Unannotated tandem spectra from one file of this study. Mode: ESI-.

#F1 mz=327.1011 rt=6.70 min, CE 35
(85.0349,3%)
(95.0202,3%)
(113.0325,59%)
(131.0448,11%)
(175.0388,100%)
(176.0423,4%)
(193.0511,27%)
(204.9981,3%)
(282.8774,4%)
(283.9635,7%)

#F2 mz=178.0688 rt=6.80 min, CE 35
(133.9988,100%)
(134.9693,9%)
(162.9610,4%)

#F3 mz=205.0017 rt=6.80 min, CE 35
(125.0369,100%)
(125.8858,2%)
(126.0404,4%)
(161.8659,2%)

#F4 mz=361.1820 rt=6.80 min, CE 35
(113.0320,39%)
(157.0262,15%)
(175.0384,20%)
(193.0506,10%)
(263.0451,67%)
(301.1550,13%)
(343.0634,12%)
(343.1690,100%)
(344.1727,10%)
(347.1675,13%)

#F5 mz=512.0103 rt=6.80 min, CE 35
(230.0125,65%)
(260.0233,49%)
(335.0769,99%)
(335.9296,26%)
(335.9776,82%)
(391.7658,56%)
(392.0596,100%)
(414.7586,33%)
(415.0127,34%)
(492.0031,32%)

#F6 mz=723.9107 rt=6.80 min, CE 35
(352.8238,3%)
(625.7913,2%)
(625.9406,100%)
(626.9434,12%)

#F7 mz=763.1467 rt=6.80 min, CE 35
(216.0272,3%)
(370.0777,5%)
(391.7650,6%)
(392.0593,100%)
(393.0630,9%)
(560.2562,10%)
(586.8237,3%)
(587.0839,3%)
(587.8208,4%)
(665.8954,7%)

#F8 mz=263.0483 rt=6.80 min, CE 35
(79.9648,5%)
(96.9692,4%)
(150.0465,12%)
(165.0712,100%)
(166.0749,7%)
(183.0836,24%)
(203.0211,72%)
(204.0250,3%)
(235.0261,6%)
(245.0359,4%)

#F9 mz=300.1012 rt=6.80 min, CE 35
(85.0375,8%)
(95.0228,13%)
(99.0180,3%)
(103.0133,3%)
(113.0350,100%)
(114.0385,3%)
(124.0521,32%)
(175.0413,48%)

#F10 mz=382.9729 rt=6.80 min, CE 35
(263.0227,100%)
(264.0259,8%)
(336.9451,3%)

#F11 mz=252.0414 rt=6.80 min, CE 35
(124.0177,4%)
(126.9156,2%)
(190.0347,100%)
(191.0386,7%)
(227.0111,2%)
(234.0288,30%)
(235.0801,2%)
(252.0411,10%)

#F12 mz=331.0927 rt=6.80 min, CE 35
(174.0730,11%)
(199.0375,10%)
(234.0246,8%)
(251.0003,7%)
(263.0250,14%)
(263.0484,100%)
(264.0518,9%)
(286.9694,16%)
(288.0073,19%)
(299.0630,12%)

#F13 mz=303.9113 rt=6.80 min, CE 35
(125.8726,3%)
(174.9556,7%)
(189.0698,5%)
(190.0538,10%)
(246.0801,3%)
(259.9209,100%)
(260.9237,6%)
(261.0909,3%)
(265.9390,6%)
(284.9847,3%)

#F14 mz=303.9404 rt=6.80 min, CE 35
(174.9728,6%)
(189.0884,8%)
(190.0726,15%)
(246.1041,6%)
(259.9460,100%)
(260.9493,6%)
(261.1163,4%)
(265.9648,4%)

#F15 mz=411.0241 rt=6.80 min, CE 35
(175.0243,17%)
(232.8739,100%)
(235.1184,8%)
(250.8846,12%)
(313.0560,69%)
(365.9269,15%)
(365.9664,11%)
(374.9205,10%)
(393.0406,10%)
(394.0355,21%)

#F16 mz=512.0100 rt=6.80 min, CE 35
(230.0125,26%)
(260.0231,18%)
(335.9295,16%)
(335.9774,94%)
(391.7659,22%)
(392.0595,100%)
(393.0624,14%)
(414.0416,15%)
(414.7595,12%)
(492.0028,26%)

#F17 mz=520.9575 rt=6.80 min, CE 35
(300.9344,7%)
(325.9032,25%)
(341.9640,4%)
(344.9239,62%)
(345.9312,19%)
(422.9888,100%)
(423.9929,20%)
(440.9998,17%)
(442.0044,4%)
(476.9667,4%)

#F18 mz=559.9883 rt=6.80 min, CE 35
(263.0225,100%)
(264.0257,7%)

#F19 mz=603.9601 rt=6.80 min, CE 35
(427.0454,3%)
(427.9271,2%)
(505.9915,100%)
(506.9955,13%)

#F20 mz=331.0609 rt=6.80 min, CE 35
(174.0554,10%)
(199.0179,11%)
(232.8740,11%)
(240.8742,17%)
(262.8558,10%)
(262.9991,20%)
(263.0227,100%)
(286.9427,18%)
(287.9792,28%)
(299.0339,14%)

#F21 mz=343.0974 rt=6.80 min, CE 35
(113.0324,92%)
(150.0537,18%)
(160.8547,8%)
(167.0481,40%)
(167.0593,9%)
(175.0387,100%)
(193.0511,16%)
(306.1335,36%)
(324.1479,9%)
(325.0836,8%)

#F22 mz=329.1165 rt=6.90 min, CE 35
(113.0336,12%)
(153.0667,6%)
(175.0399,5%)
(225.0944,3%)
(238.9333,2%)
(267.1092,3%)
(269.0884,10%)
(295.1563,26%)
(311.1039,8%)
(312.1844,100%)

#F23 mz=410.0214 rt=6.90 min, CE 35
(209.0677,6%)
(249.9807,4%)
(323.0485,6%)
(365.0229,2%)
(366.0306,100%)
(367.0359,34%)
(393.0402,2%)

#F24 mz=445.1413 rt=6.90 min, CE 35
(175.0412,5%)
(193.0537,100%)
(194.0573,4%)
(269.0924,4%)
(377.1813,5%)
(377.8338,3%)
(377.8931,5%)
(399.0616,37%)
(400.0670,5%)
(410.0312,7%)

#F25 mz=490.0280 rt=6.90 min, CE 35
(194.0455,5%)
(294.9738,2%)
(313.9954,21%)
(370.0775,100%)
(371.0804,13%)
(392.0596,37%)
(392.7780,2%)
(393.0626,5%)

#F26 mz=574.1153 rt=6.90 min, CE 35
(351.0658,2%)
(395.0556,100%)
(396.0585,13%)

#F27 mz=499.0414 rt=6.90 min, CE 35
(297.9998,100%)
(299.0031,8%)
(319.9827,42%)
(320.9868,3%)
(379.0905,9%)
(379.9723,2%)
(419.9786,2%)

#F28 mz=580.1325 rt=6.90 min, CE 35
(379.0906,100%)
(380.0938,13%)
(401.0731,54%)
(402.0764,7%)

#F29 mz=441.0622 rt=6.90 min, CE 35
(260.9730,4%)
(261.9761,2%)
(262.0029,10%)
(395.0555,100%)
(396.0586,15%)
(413.0661,2%)

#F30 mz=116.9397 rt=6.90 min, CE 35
(59.0192,18%)
(71.0567,15%)
(73.0364,100%)
(74.0139,11%)
(74.0317,29%)
(87.0529,4%)
(98.0339,18%)
(99.0181,27%)

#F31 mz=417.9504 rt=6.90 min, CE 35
(216.9091,12%)
(216.9808,5%)
(238.8909,100%)
(240.0255,5%)
(257.9884,4%)
(297.9999,6%)
(375.0059,3%)
(375.0461,7%)
(401.0730,9%)

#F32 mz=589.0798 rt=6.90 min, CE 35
(410.0203,100%)
(411.0256,32%)

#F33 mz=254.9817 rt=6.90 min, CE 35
(85.0280,2%)
(96.9589,9%)
(111.0065,7%)
(112.9858,6%)
(129.0166,4%)
(173.0145,5%)
(175.0303,100%)
(176.0238,10%)
(219.8395,3%)

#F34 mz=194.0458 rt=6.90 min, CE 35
(149.9698,100%)
(150.9891,3%)

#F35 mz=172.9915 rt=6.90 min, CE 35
(85.0280,39%)
(94.0362,23%)
(109.0273,97%)
(111.0065,100%)
(111.0793,20%)
(129.0266,2%)
(129.0895,2%)
(130.0199,7%)
(130.0847,2%)
(155.0678,7%)

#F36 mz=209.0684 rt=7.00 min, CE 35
(124.0491,100%)
(125.0331,20%)
(137.0205,17%)
(152.0433,35%)
(165.0519,13%)
(165.0632,14%)
(166.0473,32%)
(170.0532,15%)
(195.0435,62%)
(195.0547,45%)

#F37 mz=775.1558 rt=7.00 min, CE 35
(574.1136,100%)
(575.1166,18%)
(596.0953,9%)

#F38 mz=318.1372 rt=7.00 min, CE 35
(282.9711,2%)
(300.0793,4%)
(301.1086,100%)
(302.1123,13%)

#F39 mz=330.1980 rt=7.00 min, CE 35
(153.0670,2%)
(269.0890,2%)
(270.0925,3%)
(295.1569,13%)
(312.1850,100%)
(313.1886,12%)

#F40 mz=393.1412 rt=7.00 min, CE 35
(113.0353,16%)
(169.0668,9%)
(175.0416,20%)
(193.0538,100%)
(199.0803,18%)
(217.0926,18%)
(274.0262,8%)
(275.0671,33%)
(363.1275,20%)
(365.1434,9%)

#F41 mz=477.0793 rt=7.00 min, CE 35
(301.0305,4%)
(301.1123,4%)
(347.9835,2%)
(357.1184,90%)
(358.1218,14%)
(379.1023,100%)
(380.1059,13%)
(419.1982,6%)
(431.9400,3%)
(459.0634,2%)

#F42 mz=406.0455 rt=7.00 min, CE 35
(204.0297,29%)
(234.0079,16%)
(276.9127,20%)
(288.8312,12%)
(342.7807,15%)
(360.7909,30%)
(362.0011,21%)
(362.0358,100%)
(363.0384,25%)
(389.0849,19%)

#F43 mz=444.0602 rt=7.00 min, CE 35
(193.0500,35%)
(324.0993,100%)
(325.1027,13%)
(346.0833,98%)
(347.0872,13%)
(397.0198,9%)
(398.2014,11%)
(399.2048,90%)
(400.2070,18%)
(407.0285,10%)

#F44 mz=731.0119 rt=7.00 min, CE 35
(351.9187,3%)
(410.0203,6%)
(507.9611,6%)
(529.9694,7%)
(530.9700,8%)
(551.9516,100%)
(552.1118,3%)
(552.9572,43%)
(570.9612,6%)
(631.9571,3%)

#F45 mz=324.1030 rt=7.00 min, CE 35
(113.0347,11%)
(131.0470,4%)
(148.0541,4%)
(160.0552,9%)
(175.0411,6%)
(193.0532,100%)
(194.0569,6%)
(306.0907,4%)

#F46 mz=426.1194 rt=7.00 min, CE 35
(175.0244,23%)
(247.8380,82%)
(247.8494,32%)
(270.8284,100%)
(335.8160,50%)
(379.0784,17%)
(380.0807,25%)
(381.0660,16%)
(398.0778,24%)
(400.0934,15%)

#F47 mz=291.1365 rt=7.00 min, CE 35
(85.0374,25%)
(95.0227,17%)
(113.0349,100%)
(129.0314,33%)
(157.0290,46%)
(175.0413,12%)
(215.1128,24%)
(231.1092,33%)
(245.1011,11%)
(273.1238,49%)

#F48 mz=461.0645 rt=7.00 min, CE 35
(180.0662,2%)
(230.0126,3%)
(260.0231,100%)
(260.8729,19%)
(261.0265,7%)
(282.0051,18%)
(441.9070,4%)

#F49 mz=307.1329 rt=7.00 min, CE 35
(95.0229,14%)
(113.0351,97%)
(129.0316,12%)
(131.0838,100%)
(139.0169,15%)
(157.0292,25%)
(175.0414,27%)
(245.1264,18%)
(247.1059,16%)
(289.1203,71%)

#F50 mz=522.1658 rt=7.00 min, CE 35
(260.0232,17%)
(325.9032,17%)
(341.9637,13%)
(344.9233,21%)
(345.9313,100%)
(422.9889,20%)
(423.9932,86%)
(424.9954,15%)
(442.0047,23%)
(442.8659,12%)

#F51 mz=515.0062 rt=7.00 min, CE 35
(335.9468,100%)
(336.9499,8%)

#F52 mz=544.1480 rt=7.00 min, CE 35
(365.0485,7%)
(365.9267,53%)
(366.0303,6%)
(366.9060,9%)
(367.9121,33%)
(411.0280,27%)
(424.1972,100%)
(425.2005,16%)
(500.9575,4%)
(515.1458,4%)

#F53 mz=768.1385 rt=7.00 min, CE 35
(366.0302,3%)
(396.7871,13%)
(410.0201,100%)
(411.0232,13%)
(589.0785,71%)
(590.0817,14%)
(591.8403,2%)

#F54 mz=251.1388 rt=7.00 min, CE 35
(73.0011,21%)
(75.0169,3%)
(101.0350,100%)
(102.0385,4%)
(105.0667,2%)
(124.0202,26%)
(149.0971,13%)
(190.0371,20%)
(234.0311,3%)

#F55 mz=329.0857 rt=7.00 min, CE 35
(113.0239,24%)
(151.0372,14%)
(153.0528,57%)
(213.0740,9%)
(225.0741,32%)
(253.0691,20%)
(267.0848,31%)
(269.0640,100%)
(311.0747,37%)
(312.1562,40%)

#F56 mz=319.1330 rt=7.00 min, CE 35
(185.0621,2%)
(251.1387,100%)
(252.1424,9%)
(273.1229,7%)
(301.1128,14%)
(302.1163,6%)

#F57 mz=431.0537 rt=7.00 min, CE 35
(150.0557,3%)
(163.8873,3%)
(230.0125,100%)
(231.0160,6%)
(249.8878,4%)
(251.9746,4%)
(251.9946,22%)
(254.8561,3%)
(395.0556,3%)
(413.8902,2%)

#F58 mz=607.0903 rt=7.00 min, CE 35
(406.0253,6%)
(410.0201,65%)
(411.0230,12%)
(427.0737,15%)
(428.0718,6%)
(486.8550,4%)
(509.7199,13%)
(562.7847,17%)
(589.0783,100%)
(590.0814,21%)

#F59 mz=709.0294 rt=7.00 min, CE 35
(351.9193,3%)
(529.9695,100%)
(530.9703,59%)
(548.9805,9%)
(611.8423,3%)

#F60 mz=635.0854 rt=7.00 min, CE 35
(410.0200,100%)
(411.0230,16%)
(435.0104,6%)
(456.0255,18%)
(457.0297,2%)
(537.8683,2%)
(589.0784,65%)
(590.0814,14%)
